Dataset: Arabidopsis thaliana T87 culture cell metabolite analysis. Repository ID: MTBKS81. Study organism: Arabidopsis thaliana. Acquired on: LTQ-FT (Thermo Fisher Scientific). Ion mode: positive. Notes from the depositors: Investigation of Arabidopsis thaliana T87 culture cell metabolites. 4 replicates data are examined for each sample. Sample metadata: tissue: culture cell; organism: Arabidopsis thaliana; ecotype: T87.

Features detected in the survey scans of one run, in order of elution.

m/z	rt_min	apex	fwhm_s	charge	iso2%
271.187	40.62	3.8e4	8	-	-
349.675	40.62	2.9e4	23	-	-
349.682	40.62	2.8e4	21	-	-
677.318	40.62	2.1e4	11	-	-
219.790	40.62	1.8e4	10	-	-
1375.229	40.62	1.4e4	8	-	-
677.466	40.62	1.1e4	7	-	-
685.875	40.65	1.9e4	4	2	-
458.572	40.65	1.8e4	8	-	-
696.329	40.65	1.4e4	13	2	-
704.839	40.68	2.4e4	10	-	-
350.181	40.68	2.2e4	15	-	-
294.263	40.68	1.9e4	7	-	-
694.460	40.68	1.3e4	9	-	-
226.129	40.70	1.3e4	5	-	-
730.286	40.71	2.3e4	10	-	-
294.264	40.73	2.8e4	29	-	-
250.209	40.73	1.1e4	7	-	-
233.122	40.73	9.9e3	4	-	-
761.328	40.74	1.9e4	7	-	-
231.470	40.74	1.2e4	6	-	-
687.357	40.83	7.7e3	9	-	-
702.507	40.85	8.4e3	4	-	-
682.402	40.87	1.1e4	8	-	-
272.191	40.87	9.1e3	15	-	-
665.375	40.88	9.3e3	6	-	-
347.706	40.88	3.0e3	6	-	-
338.691	40.90	2.4e3	10	-	-
249.206	40.93	3.9e4	17	-	-
272.191	40.98	8.0e3	19	-	-
224.185	41.08	6.5e3	18	-	-
699.370	41.08	1.8e3	7	-	-
391.285	41.09	7.6e3	20	-	-
267.236	41.09	5.1e3	16	-	-
728.524	41.11	3.6e3	8	-	-
229.141	41.12	4.3e3	5	-	-
249.209	41.12	2.8e3	8	-	-
252.216	41.14	4.4e3	7	-	-
250.209	41.16	5.3e3	14	-	-
295.267	41.17	5.4e3	8	-	-
687.497	41.19	1.1e4	29	-	-
249.206	41.20	3.4e4	5	-	-
612.315	41.20	1.8e4	6	-	-
337.679	41.20	6.1e3	5	-	-
595.289	41.22	4.5e4	9	1	-
617.271	41.22	1.6e4	7	-	-
335.201	41.22	7.3e3	5	-	-
595.274	41.22	5.8e3	8	-	-
326.691	41.22	3.9e3	5	-	-
491.321	41.23	1.0e4	4	-	-
635.365	41.25	2.7e4	5	-	-
1293.645	41.25	2.1e4	5	1	-
675.338	41.25	8.0e3	6	-	-
761.328	41.26	1.5e4	5	-	-
329.269	41.26	5.4e3	6	-	-
1272.663	41.29	2.3e4	10	-	-
1377.648	41.29	1.4e4	11	-	-
1042.519	41.31	3.9e4	13	2	-
349.673	41.31	2.2e4	18	-	-
231.465	41.31	1.7e4	15	-	-
457.259	41.31	1.0e4	12	-	-
677.325	41.31	9.6e3	13	-	-
347.196	41.32	4.4e4	15	2	-
1370.822	41.32	4.4e4	10	1	-
704.335	41.32	4.4e4	9	2	-
1036.040	41.32	3.0e4	8	-	-
685.900	41.32	2.4e4	12	-	-
1192.696	41.32	2.4e4	8	-	-
515.330	41.32	1.7e4	9	-	-
347.697	41.32	1.6e4	18	-	-
694.476	41.32	1.5e4	11	-	-
694.365	41.32	1.5e4	6	-	-
694.444	41.32	1.4e4	15	-	-
685.365	41.32	1.4e4	7	-	-
1271.659	41.34	3.7e4	8	-	-
1381.207	41.34	3.5e4	11	-	-
1182.692	41.34	3.4e4	12	-	-
225.791	41.34	2.9e4	10	-	-
676.862	41.34	2.8e4	8	-	-
225.792	41.34	2.6e4	12	-	-
730.286	41.34	2.5e4	8	-	-
231.469	41.34	2.4e4	15	-	-
659.346	41.34	2.3e4	12	-	-
676.852	41.34	2.3e4	9	-	-
451.258	41.34	2.3e4	8	-	-
451.247	41.34	2.2e4	8	3	-
233.118	41.34	1.6e4	12	-	-
687.841	41.34	1.2e4	13	-	-
515.311	41.36	3.9e4	13	-	-
353.264	41.36	3.5e4	11	-	-
722.434	41.36	3.1e4	13	-	-
349.675	41.36	3.0e4	15	-	-
225.794	41.36	2.9e4	11	3	-
231.466	41.36	2.8e4	15	-	-
840.432	41.36	2.5e4	9	-	-
687.851	41.36	2.3e4	10	-	-
685.373	41.36	2.1e4	12	-	-
700.375	41.36	2.0e4	17	-	-
257.661	41.36	1.9e4	10	-	-
456.920	41.36	1.9e4	9	-	-
